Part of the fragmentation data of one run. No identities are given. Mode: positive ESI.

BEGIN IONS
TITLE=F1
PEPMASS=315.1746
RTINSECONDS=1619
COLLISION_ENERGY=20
61.038 999
67.041 164
89.980 164
102.074 164
117.053 164
194.924 472
196.990 182
210.042 545
254.104 545
272.248 164
289.890 164
END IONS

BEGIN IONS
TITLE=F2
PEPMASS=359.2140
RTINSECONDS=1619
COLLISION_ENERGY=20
49.967 84
69.951 84
131.978 84
147.990 84
149.906 364
179.013 299
225.053 84
243.997 84
281.279 84
301.882 364
328.952 84
354.350 84
356.223 84
359.213 999
END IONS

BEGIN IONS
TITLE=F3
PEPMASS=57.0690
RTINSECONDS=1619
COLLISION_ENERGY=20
55.934 999
END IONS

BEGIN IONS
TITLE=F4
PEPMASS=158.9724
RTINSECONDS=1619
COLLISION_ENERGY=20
56.943 999
58.684 300
82.654 300
88.575 300
90.228 300
149.032 300
END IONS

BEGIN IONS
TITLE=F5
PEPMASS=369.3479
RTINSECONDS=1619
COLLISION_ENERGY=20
43.059 999
45.032 563
61.039 615
117.976 115
138.067 115
148.119 858
161.857 115
227.126 205
227.230 115
266.927 410
273.164 423
295.060 166
349.952 384
369.348 141
END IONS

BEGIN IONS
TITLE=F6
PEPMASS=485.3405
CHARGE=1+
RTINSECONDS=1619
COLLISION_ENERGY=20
45.032 260
57.068 839
119.050 879
121.062 999
133.087 979
174.803 180
209.111 519
220.061 180
248.793 180
267.142 180
275.980 759
277.085 180
291.230 679
359.201 579
END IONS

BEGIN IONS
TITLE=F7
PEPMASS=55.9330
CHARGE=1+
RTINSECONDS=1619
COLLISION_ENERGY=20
55.934 999
END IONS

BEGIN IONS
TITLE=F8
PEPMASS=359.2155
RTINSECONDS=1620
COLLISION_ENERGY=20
41.037 220
49.946 440
61.038 999
62.007 152
84.064 152
123.035 152
183.925 830
196.250 152
220.831 152
240.910 508
256.145 152
279.116 152
280.909 186
283.829 440
END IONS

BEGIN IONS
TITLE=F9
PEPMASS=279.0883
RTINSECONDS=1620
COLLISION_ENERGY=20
56.942 999
70.958 394
74.954 377
98.976 464
118.939 368
119.082 377
130.964 508
139.931 377
142.976 403
158.970 464
160.992 438
176.981 368
178.973 350
279.089 500
END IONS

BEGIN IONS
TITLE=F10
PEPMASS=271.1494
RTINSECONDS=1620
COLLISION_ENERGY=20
43.054 833
50.075 166
64.907 166
120.949 481
127.961 166
138.067 166
166.020 426
178.927 870
186.961 999
194.983 166
211.076 666
END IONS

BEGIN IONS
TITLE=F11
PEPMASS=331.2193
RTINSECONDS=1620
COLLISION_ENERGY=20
43.060 362
72.936 283
148.986 393
152.905 315
177.025 283
186.928 440
198.929 393
203.932 315
209.960 322
220.939 307
227.865 378
242.954 543
245.009 315
331.221 999
END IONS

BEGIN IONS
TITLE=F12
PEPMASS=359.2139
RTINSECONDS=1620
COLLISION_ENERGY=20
45.034 602
138.115 143
198.072 143
262.706 143
279.957 143
294.187 143
304.120 143
345.320 143
356.151 143
359.212 999
END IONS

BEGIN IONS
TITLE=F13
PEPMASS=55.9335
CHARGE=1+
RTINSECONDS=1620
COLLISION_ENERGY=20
42.463 999
43.653 999
END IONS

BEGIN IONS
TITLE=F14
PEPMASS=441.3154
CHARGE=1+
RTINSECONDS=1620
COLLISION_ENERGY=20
45.032 895
60.990 500
73.026 749
89.064 937
165.092 833
183.862 333
187.057 749
271.155 708
281.909 999
284.947 624
291.226 833
309.848 895
315.174 833
366.934 583
END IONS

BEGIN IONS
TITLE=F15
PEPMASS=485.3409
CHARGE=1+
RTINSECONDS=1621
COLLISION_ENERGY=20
45.033 922
61.058 173
88.048 173
117.069 307
127.109 173
133.084 999
133.098 173
180.907 173
183.810 173
271.162 192
278.955 480
291.227 596
326.795 711
359.207 788
END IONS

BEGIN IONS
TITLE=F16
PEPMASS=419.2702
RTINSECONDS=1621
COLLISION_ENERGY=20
178.959 127
200.042 127
229.736 127
265.816 450
285.318 127
294.824 394
317.990 127
357.933 127
360.752 127
379.868 127
395.930 127
419.271 999
END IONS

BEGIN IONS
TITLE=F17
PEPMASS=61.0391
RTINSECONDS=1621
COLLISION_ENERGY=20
52.833 999
END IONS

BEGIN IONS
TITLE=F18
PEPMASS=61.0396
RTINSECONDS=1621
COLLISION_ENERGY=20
40.655 999
END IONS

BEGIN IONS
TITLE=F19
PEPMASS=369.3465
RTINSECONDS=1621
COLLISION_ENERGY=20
45.032 999
45.061 443
47.036 436
50.908 63
81.067 70
95.084 63
103.128 63
168.009 63
174.938 155
175.095 295
185.810 63
219.980 63
227.120 324
267.834 338
END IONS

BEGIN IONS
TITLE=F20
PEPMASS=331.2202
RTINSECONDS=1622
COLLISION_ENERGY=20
43.063 412
55.932 425
71.929 649
103.005 599
132.917 412
171.077 500
178.917 475
210.935 687
228.872 662
241.187 475
242.908 587
246.944 575
271.263 375
331.222 999
END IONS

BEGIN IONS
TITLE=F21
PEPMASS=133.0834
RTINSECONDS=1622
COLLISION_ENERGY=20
66.027 300
102.987 300
106.965 999
130.146 300
END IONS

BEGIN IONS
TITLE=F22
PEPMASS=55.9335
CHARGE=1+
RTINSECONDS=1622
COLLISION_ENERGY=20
45.914 64
46.736 64
55.934 999
END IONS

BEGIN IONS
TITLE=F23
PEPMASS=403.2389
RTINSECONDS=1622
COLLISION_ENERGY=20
45.948 97
95.939 97
99.132 97
126.983 269
128.132 97
176.869 97
181.959 97
201.895 97
270.012 97
325.957 344
352.312 97
359.100 97
403.241 999
END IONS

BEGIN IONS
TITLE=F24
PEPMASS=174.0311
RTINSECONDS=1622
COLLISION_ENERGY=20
48.401 187
72.130 208
75.001 187
90.947 999
94.885 187
100.385 187
104.361 187
104.534 187
END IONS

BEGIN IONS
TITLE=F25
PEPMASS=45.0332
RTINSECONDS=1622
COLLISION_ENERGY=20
43.773 999
END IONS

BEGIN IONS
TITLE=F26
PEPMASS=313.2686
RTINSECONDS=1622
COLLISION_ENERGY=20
47.938 155
73.028 999
74.929 706
159.016 689
164.937 810
209.906 155
293.821 155
313.269 500
END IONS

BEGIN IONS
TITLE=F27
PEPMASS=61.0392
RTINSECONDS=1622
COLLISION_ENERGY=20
44.013 999
END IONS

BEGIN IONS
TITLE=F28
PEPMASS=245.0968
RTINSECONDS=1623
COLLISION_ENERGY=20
59.819 204
65.183 204
72.611 204
140.486 204
152.636 204
159.077 999
160.500 204
218.165 204
END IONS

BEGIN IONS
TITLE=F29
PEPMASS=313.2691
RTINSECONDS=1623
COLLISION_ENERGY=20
43.054 726
45.038 999
104.957 610
105.904 117
155.976 117
194.992 402
197.789 117
209.937 376
END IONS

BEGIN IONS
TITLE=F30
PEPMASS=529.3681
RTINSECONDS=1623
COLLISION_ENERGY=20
45.033 999
58.964 87
121.060 407
142.820 87
177.000 87
177.111 427
191.140 262
192.921 87
201.248 97
244.999 87
247.204 242
303.725 87
315.171 330
481.204 87
END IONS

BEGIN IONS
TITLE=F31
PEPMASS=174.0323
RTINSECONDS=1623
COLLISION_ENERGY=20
50.556 214
62.662 214
66.397 214
71.951 999
80.335 214
81.291 214
84.274 214
85.696 214
88.812 214
111.638 214
124.988 214
126.039 214
138.781 214
150.386 214
END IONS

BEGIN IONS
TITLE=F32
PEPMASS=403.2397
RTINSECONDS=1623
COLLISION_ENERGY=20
43.054 350
58.019 90
134.136 90
262.055 90
281.827 480
297.908 90
306.014 90
337.029 90
364.106 90
374.323 90
403.239 999
END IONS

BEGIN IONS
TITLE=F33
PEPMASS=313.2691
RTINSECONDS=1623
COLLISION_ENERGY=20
43.054 999
61.040 686
93.114 134
95.118 149
100.136 134
138.877 134
164.116 134
192.932 656
194.998 626
206.915 134
214.103 134
236.876 686
240.238 507
259.213 134
END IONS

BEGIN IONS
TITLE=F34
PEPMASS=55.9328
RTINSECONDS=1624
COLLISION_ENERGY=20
50.002 237
50.929 237
55.932 999
END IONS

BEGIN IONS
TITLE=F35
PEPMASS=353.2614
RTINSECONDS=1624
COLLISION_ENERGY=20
46.066 976
72.087 999
75.020 209
178.190 209
180.047 209
183.876 906
202.843 209
259.800 209
293.039 813
293.177 976
316.328 209
348.337 209
END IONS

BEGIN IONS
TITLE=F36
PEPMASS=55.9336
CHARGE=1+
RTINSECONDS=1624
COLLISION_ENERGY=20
46.855 35
55.934 999
END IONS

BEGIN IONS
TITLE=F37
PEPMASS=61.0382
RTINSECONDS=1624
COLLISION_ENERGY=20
43.985 999
49.119 219
49.313 219
52.166 219
END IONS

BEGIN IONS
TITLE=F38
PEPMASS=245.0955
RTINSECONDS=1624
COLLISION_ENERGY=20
47.026 147
71.085 753
85.100 999
146.069 868
END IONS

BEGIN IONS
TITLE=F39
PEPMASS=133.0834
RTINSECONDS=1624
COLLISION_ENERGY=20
57.211 999
83.261 999
89.664 999
114.039 999
127.180 999
END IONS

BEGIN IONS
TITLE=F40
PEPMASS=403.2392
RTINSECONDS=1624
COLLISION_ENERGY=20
84.043 107
98.046 107
168.021 107
191.175 452
236.977 107
255.120 107
258.262 107
294.683 107
300.984 107
308.151 464
311.307 547
333.185 107
378.257 202
403.237 999
END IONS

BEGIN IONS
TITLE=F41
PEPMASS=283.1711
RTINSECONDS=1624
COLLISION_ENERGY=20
41.038 495
45.033 999
48.997 78
51.132 78
51.659 78
55.054 313
62.929 78
68.960 452
71.086 295
87.111 78
89.060 513
130.999 330
133.098 408
265.247 278
END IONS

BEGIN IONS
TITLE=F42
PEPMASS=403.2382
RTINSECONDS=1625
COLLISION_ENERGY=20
54.932 999
95.966 999
101.098 999
134.077 999
155.177 999
243.055 999
357.345 999
385.807 999
390.917 999
393.186 999
END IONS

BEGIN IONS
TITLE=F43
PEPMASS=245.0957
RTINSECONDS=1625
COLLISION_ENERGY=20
55.054 999
180.079 152
212.098 152
220.848 152
END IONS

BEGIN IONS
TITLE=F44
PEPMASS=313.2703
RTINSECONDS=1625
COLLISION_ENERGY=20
41.038 999
56.941 693
61.058 120
65.011 120
136.046 466
189.873 133
201.945 120
206.199 120
210.895 146
257.293 120
END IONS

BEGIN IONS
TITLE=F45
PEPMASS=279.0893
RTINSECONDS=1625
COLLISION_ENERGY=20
56.940 999
71.954 304
100.930 226
100.967 289
112.964 234
114.958 273
116.924 304
117.932 679
135.944 749
156.956 250
158.970 539
160.987 375
178.997 390
236.033 445
END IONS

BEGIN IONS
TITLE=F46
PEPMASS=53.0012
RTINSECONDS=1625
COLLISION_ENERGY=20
48.403 125
48.503 125
51.240 125
53.002 999
END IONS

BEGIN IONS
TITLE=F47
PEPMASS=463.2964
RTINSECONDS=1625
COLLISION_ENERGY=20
122.874 562
154.047 562
159.828 562
214.227 562
256.925 562
362.420 562
377.182 999
420.184 562
433.753 562
END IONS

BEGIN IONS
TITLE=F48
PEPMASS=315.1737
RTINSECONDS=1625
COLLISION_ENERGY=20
55.053 676
82.027 138
119.968 999
156.887 784
159.018 707
192.032 138
284.838 138
285.204 138
291.020 138
END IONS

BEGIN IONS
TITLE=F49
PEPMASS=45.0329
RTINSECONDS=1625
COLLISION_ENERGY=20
45.212 999
END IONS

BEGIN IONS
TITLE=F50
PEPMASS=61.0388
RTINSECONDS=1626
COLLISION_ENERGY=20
40.136 999
END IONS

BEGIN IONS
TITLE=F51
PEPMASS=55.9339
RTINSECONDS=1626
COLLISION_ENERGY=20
43.759 300
49.200 300
52.864 300
55.937 999
END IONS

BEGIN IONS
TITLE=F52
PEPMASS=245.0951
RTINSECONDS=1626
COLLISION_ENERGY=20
93.868 391
105.049 391
145.032 999
209.178 391
212.205 391
216.964 391
239.778 391
END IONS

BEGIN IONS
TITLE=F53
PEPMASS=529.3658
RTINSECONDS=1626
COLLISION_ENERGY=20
45.035 864
59.933 173
121.071 730
128.830 346
134.089 999
161.092 788
221.820 173
235.953 173
245.728 173
291.224 749
341.040 173
357.945 173
362.770 346
379.847 557
END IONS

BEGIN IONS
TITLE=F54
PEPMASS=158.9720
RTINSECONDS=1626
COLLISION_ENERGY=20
47.011 173
56.942 999
121.111 173
134.136 173
146.872 173
END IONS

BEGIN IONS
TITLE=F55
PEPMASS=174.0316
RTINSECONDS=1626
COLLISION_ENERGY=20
49.861 999
53.403 999
64.104 999
82.061 999
89.038 999
99.533 999
107.675 999
123.363 999
END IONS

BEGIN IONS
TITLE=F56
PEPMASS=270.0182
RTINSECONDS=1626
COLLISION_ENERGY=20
41.038 999
73.976 173
93.067 788
103.091 173
121.114 173
126.104 173
227.062 173
246.957 173
END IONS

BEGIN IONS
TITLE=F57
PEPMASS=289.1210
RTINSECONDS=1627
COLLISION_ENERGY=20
86.988 209
112.060 209
120.054 209
137.960 209
155.897 999
226.792 209
263.135 209
278.198 209
END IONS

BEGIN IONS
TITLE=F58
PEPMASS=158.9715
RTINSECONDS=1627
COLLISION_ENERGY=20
41.948 118
55.934 999
55.944 710
56.941 329
57.087 118
70.955 552
END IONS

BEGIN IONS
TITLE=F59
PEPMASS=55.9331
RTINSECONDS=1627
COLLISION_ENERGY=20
55.614 219
55.934 999
END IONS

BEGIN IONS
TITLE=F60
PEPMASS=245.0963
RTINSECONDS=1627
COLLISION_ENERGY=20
47.025 125
56.030 125
58.065 999
128.944 125
144.988 125
147.956 125
162.141 125
180.822 125
245.094 236
END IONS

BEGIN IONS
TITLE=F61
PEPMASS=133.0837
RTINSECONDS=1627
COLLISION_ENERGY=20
50.773 999
54.077 999
54.498 999
61.653 999
61.728 999
76.465 999
93.749 999
96.756 999
END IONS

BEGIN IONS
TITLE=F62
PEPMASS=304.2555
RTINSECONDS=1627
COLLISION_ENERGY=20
48.911 127
61.041 999
72.098 127
91.090 127
131.975 127
182.971 450
209.128 127
214.897 577
227.881 464
243.935 408
263.844 127
END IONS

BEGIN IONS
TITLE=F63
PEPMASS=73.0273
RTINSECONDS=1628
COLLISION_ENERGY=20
45.032 999
48.648 136
53.095 136
55.934 515
60.480 136
END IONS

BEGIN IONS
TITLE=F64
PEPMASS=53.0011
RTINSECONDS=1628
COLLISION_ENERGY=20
44.408 53
53.002 999
END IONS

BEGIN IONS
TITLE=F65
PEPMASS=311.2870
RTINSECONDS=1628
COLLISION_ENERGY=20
45.032 999
55.941 773
57.075 386
123.003 120
160.847 120
164.919 480
173.857 133
196.117 120
207.943 120
273.936 120
END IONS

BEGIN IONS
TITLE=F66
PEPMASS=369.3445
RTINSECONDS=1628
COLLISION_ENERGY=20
49.990 152
61.041 356
66.069 152
86.097 830
97.912 152
116.011 152
125.127 880
130.974 610
161.131 999
182.925 152
207.196 152
243.207 220
254.084 830
307.131 474
END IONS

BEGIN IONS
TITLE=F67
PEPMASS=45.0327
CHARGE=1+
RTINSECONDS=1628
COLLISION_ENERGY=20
40.008 999
END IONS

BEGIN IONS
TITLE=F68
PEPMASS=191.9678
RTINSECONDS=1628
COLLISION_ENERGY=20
55.939 999
98.116 692
134.005 692
147.070 692
END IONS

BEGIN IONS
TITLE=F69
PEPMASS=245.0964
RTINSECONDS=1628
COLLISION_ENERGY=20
56.962 999
134.096 450
152.852 450
END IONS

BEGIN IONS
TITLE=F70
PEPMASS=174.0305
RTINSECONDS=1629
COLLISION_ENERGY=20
45.703 999
58.800 999
64.778 999
70.219 999
82.941 999
83.434 999
95.265 999
152.168 999
END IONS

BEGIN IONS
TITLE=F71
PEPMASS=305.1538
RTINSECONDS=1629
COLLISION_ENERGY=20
43.065 184
79.052 999
137.935 918
220.082 184
235.148 224
245.915 816
260.043 184
END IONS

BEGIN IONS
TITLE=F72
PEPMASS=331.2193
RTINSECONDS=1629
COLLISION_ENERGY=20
56.934 310
57.067 999
71.086 454
114.951 350
130.975 98
150.913 385
152.898 304
165.998 195
173.981 207
192.911 172
203.917 184
212.996 247
227.960 144
331.216 683
END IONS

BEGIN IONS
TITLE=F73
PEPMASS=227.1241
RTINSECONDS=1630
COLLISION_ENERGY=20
41.038 626
46.065 914
55.052 559
93.068 830
121.062 593
132.900 999
END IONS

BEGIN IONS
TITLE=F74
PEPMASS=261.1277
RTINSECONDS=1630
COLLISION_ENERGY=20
55.932 410
56.941 615
106.089 115
142.880 115
148.954 999
200.179 115
END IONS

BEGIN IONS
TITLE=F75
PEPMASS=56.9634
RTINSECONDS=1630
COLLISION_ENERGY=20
40.840 999
42.299 999
47.903 999
48.716 999
END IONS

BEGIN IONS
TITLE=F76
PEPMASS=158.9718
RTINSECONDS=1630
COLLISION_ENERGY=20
43.628 170
52.754 170
56.945 999
76.377 170
82.757 170
113.757 170
123.674 170
END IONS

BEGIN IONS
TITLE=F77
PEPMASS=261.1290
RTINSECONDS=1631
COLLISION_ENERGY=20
58.057 185
69.068 500
102.885 98
105.969 98
120.912 98
141.933 261
171.807 98
189.174 98
205.011 489
207.875 98
239.209 98
246.848 98
261.126 999
END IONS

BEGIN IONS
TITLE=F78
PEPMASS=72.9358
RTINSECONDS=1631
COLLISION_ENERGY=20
43.717 118
52.797 118
55.933 999
56.157 118
64.154 118
67.188 118
END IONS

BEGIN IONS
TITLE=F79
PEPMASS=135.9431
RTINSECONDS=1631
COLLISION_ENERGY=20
55.932 999
63.000 475
80.983 147
116.146 147
END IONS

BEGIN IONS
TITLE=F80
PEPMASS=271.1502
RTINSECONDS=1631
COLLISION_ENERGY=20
45.033 999
112.007 91
116.026 585
150.934 262
163.165 91
198.936 373
227.777 91
228.152 91
254.242 333
END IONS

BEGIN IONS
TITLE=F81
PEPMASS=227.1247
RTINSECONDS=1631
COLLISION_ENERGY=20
45.032 599
58.964 164
69.066 999
129.116 164
END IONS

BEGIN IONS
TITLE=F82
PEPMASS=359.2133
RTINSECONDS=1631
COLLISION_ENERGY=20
58.079 130
180.869 130
199.970 825
206.222 130
256.004 130
292.013 130
301.915 130
316.842 130
359.213 999
END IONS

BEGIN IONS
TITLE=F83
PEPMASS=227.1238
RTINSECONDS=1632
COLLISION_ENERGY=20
46.063 535
56.966 999
150.911 127
168.911 127
184.015 127
END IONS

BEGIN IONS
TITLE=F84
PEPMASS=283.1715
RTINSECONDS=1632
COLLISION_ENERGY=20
43.017 274
43.052 245
43.726 51
44.013 325
45.033 999
46.064 251
46.284 51
47.463 51
47.938 51
53.039 200
55.053 331
59.048 217
179.174 257
234.988 228
END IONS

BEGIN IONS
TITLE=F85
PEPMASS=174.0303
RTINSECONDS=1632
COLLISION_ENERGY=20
63.002 999
105.091 143
113.153 143
156.916 143
170.951 143
END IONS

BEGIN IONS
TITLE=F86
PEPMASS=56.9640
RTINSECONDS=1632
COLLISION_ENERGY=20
46.144 250
56.962 999
END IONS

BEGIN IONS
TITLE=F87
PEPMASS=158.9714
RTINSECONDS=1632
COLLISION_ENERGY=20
43.054 999
56.944 806
142.160 158
146.952 158
END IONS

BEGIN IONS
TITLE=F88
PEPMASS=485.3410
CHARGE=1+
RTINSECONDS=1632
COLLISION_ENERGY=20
60.057 170
108.103 170
108.980 170
119.085 999
148.082 716
184.119 170
191.146 170
203.991 170
233.924 170
248.206 754
271.150 735
283.836 980
385.882 584
426.255 434
END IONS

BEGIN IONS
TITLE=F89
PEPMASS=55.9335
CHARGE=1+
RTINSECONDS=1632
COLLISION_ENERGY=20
40.711 84
52.092 84
52.347 84
53.938 159
55.934 999
END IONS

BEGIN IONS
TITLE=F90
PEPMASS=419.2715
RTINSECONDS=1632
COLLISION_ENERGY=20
136.045 679
147.009 170
161.166 170
166.953 509
183.900 170
203.996 170
222.922 170
298.087 170
315.052 490
327.949 170
370.090 170
419.269 999
END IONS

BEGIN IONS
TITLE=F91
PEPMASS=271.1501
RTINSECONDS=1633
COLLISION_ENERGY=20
43.048 92
45.948 92
55.053 999
114.952 540
151.948 866
153.007 92
200.042 92
END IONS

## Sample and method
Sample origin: Homo sapiens
Instrument: Bruker TIMS tof MS
Study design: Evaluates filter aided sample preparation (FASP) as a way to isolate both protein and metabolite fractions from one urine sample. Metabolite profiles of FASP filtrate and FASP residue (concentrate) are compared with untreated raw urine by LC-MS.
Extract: untreated raw urine
Material: urine
This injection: chromatography: Reversed phase; Bruker Intensity Solo 1.8 C18-2 (2.1 × 100 mm 1.8 μm 90 Å); factor: Metabolite peak Area
Dataset: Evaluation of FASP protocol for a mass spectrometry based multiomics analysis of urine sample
